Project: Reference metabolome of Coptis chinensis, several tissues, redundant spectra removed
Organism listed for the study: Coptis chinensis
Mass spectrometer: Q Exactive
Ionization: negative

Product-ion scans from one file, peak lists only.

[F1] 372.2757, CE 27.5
#Peak m/z;Abund
59.014;100

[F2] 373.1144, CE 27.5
#Peak m/z;Abund
113.024;100

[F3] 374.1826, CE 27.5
#Peak m/z;Abund
229.089;20
275.923;19
317.165;22
374.182;100

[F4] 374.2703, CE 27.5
#Peak m/z;Abund
114.056;100
374.270;36

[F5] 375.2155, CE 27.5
#Peak m/z;Abund
139.113;5
153.129;2
191.180;8
247.206;2
293.213;100
375.214;17

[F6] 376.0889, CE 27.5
#Peak m/z;Abund
113.024;100

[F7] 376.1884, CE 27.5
#Peak m/z;Abund
63.962;52
79.957;92
80.965;5
96.960;2
125.097;6
126.100;6
183.139;7
184.142;9
187.097;3
188.101;6
191.075;15
192.078;12
196.141;2
278.220;7
294.215;5
296.230;15
358.176;6
376.187;100

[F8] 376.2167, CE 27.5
#Peak m/z;Abund
79.957;4
95.952;3
96.960;100
376.217;79

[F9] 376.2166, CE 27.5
#Peak m/z;Abund
79.957;5
95.952;3
96.960;100
376.217;78

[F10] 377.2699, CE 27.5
#Peak m/z;Abund
279.233;100

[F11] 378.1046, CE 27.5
#Peak m/z;Abund
61.988;100

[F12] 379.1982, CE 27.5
#Peak m/z;Abund
59.014;100
231.051;4
343.212;5

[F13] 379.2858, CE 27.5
#Peak m/z;Abund
281.249;100

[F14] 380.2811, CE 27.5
#Peak m/z;Abund
59.014;100

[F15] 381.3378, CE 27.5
#Peak m/z;Abund
335.332;67
363.326;2
381.338;100

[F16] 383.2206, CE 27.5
#Peak m/z;Abund
301.218;100
383.221;33

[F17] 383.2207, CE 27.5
#Peak m/z;Abund
59.014;38
63.934;2
64.053;2
71.014;2
257.227;19
301.217;95
383.221;100

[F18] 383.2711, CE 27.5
#Peak m/z;Abund
253.207;2
277.181;22
278.184;41
279.187;90
280.200;11
281.202;29
295.191;15
295.228;13
296.195;38
297.198;100
365.261;36
383.273;33

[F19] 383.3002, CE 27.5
#Peak m/z;Abund
59.014;100
60.017;10

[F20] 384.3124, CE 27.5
#Peak m/z;Abund
59.014;100

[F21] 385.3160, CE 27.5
#Peak m/z;Abund
59.014;100
60.017;8

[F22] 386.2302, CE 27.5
#Peak m/z;Abund
59.014;4
61.988;100
282.086;2

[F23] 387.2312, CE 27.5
#Peak m/z;Abund
59.014;100
327.220;26
371.234;28

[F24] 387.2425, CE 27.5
#Peak m/z;Abund
59.014;31
61.988;32
66.582;19
67.533;19
72.116;20
75.800;20
146.400;27
149.325;23
209.397;22
246.380;30
387.241;100

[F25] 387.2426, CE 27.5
#Peak m/z;Abund
59.014;100
75.009;79
210.054;79
340.201;70

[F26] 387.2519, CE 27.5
#Peak m/z;Abund
59.014;17
305.249;100
387.252;70

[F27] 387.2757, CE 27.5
#Peak m/z;Abund
255.233;100
387.276;13

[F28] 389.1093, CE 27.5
#Peak m/z;Abund
85.030;2
191.056;100
194.023;2
389.109;3

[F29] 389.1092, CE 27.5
#Peak m/z;Abund
78.959;2
85.029;2
110.985;2
191.056;100

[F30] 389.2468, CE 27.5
#Peak m/z;Abund
54.690;65
58.235;78
78.660;82
78.765;65
91.862;81
94.280;83
127.556;75
138.776;100
172.639;92
210.379;95
212.748;82
317.307;92

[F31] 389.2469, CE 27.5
#Peak m/z;Abund
58.932;78
60.028;75
78.891;82
145.070;100
224.771;93
318.060;87
378.018;96
382.395;82

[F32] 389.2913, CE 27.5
#Peak m/z;Abund
59.014;100

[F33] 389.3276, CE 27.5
#Peak m/z;Abund
59.014;100
307.227;2

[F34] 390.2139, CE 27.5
#Peak m/z;Abund
59.014;2
61.988;100

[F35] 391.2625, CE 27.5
#Peak m/z;Abund
59.014;100
66.719;16
74.980;15
92.225;26
98.706;18
277.216;27

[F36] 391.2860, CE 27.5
#Peak m/z;Abund
255.233;100
391.285;8

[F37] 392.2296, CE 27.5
#Peak m/z;Abund
61.988;100

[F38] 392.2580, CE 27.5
#Peak m/z;Abund
59.014;100

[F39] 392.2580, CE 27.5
#Peak m/z;Abund
59.014;100

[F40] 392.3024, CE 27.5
#Peak m/z;Abund
59.014;100

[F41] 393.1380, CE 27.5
#Peak m/z;Abund
84.939;6
99.926;62
100.934;34
115.921;30
116.929;100
267.033;3
282.057;2
375.127;32
393.138;86

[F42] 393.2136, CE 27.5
#Peak m/z;Abund
59.014;100

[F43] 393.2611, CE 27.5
#Peak m/z;Abund
61.988;100
96.960;12

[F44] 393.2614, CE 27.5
#Peak m/z;Abund
61.988;100
96.960;21
313.240;4

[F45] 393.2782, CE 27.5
#Peak m/z;Abund
53.416;76
73.750;65
80.646;74
109.847;100
122.990;83
127.011;84
134.612;81
191.537;91

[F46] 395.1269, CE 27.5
#Peak m/z;Abund
62.558;77
64.618;84
71.290;82
83.687;77
98.269;78
151.486;79
172.285;81
202.249;88
308.769;100
318.007;85

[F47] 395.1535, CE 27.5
#Peak m/z;Abund
84.939;2
99.926;56
100.933;29
115.921;31
116.072;2
116.929;100
154.811;2
236.051;3
293.685;3
297.243;3
333.247;2
377.143;21
395.154;87

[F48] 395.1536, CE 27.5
#Peak m/z;Abund
78.959;15
84.939;6
99.926;53
100.934;32
115.921;59
116.929;100
152.996;34
230.996;2
241.217;2
320.072;5
359.133;3
373.111;8
377.143;51
391.121;7
395.153;80

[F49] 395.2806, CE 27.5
#Peak m/z;Abund
279.233;100

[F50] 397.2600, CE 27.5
#Peak m/z;Abund
279.233;100
397.258;11

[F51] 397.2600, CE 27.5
#Peak m/z;Abund
59.014;100
397.265;3

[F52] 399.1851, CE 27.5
#Peak m/z;Abund
79.957;1
89.024;1
95.952;1
96.960;3
183.103;1
197.118;1
227.092;1
371.153;1
399.185;100

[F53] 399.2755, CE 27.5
#Peak m/z;Abund
281.249;100
399.275;13

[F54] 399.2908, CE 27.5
#Peak m/z;Abund
279.233;100

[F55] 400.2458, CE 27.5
#Peak m/z;Abund
61.988;100
88.040;5

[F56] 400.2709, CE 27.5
#Peak m/z;Abund
88.040;100
400.271;68

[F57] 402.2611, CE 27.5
#Peak m/z;Abund
61.988;96
360.133;100
384.131;37

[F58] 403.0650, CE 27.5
#Peak m/z;Abund
85.029;3
191.056;100
403.065;7

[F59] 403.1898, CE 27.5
#Peak m/z;Abund
61.988;52
85.122;38
148.087;41
152.996;100
189.242;38

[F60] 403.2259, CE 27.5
#Peak m/z;Abund
59.014;100
61.988;10
64.937;4
88.909;5
117.019;5
143.075;5

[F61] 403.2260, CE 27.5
#Peak m/z;Abund
50.859;54
59.014;100
61.988;89
77.573;67
85.317;68
88.728;65
270.724;88

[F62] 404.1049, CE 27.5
#Peak m/z;Abund
61.988;100
191.056;7
192.060;7
404.106;2

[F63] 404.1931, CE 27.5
#Peak m/z;Abund
59.014;100
72.007;16
97.029;18
404.198;33

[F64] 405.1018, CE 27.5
#Peak m/z;Abund
85.029;4
191.056;100
193.060;2
405.102;35

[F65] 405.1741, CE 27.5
#Peak m/z;Abund
84.939;8
99.926;83
100.933;22
115.921;25
116.929;91
387.163;2
405.174;100

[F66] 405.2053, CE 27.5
#Peak m/z;Abund
61.988;28
96.960;100
105.894;21
130.159;23
149.838;25
250.732;25

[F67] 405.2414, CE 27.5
#Peak m/z;Abund
61.988;100
124.996;54
332.149;56
401.087;67
405.239;61

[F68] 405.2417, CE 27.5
#Peak m/z;Abund
55.417;90
55.762;84
147.656;100

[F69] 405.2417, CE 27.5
#Peak m/z;Abund
59.014;79
61.988;100
89.024;89
94.891;65
152.996;72
191.217;81
315.195;88

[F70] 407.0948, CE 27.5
#Peak m/z;Abund
59.014;2
61.988;100

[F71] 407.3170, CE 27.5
#Peak m/z;Abund
95.050;18
124.017;4
139.040;100
407.317;6

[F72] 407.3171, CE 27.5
#Peak m/z;Abund
95.050;16
124.016;2
139.040;100
407.316;7

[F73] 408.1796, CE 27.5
#Peak m/z;Abund
61.988;100

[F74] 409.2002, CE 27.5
#Peak m/z;Abund
78.959;100
96.970;4
409.200;36
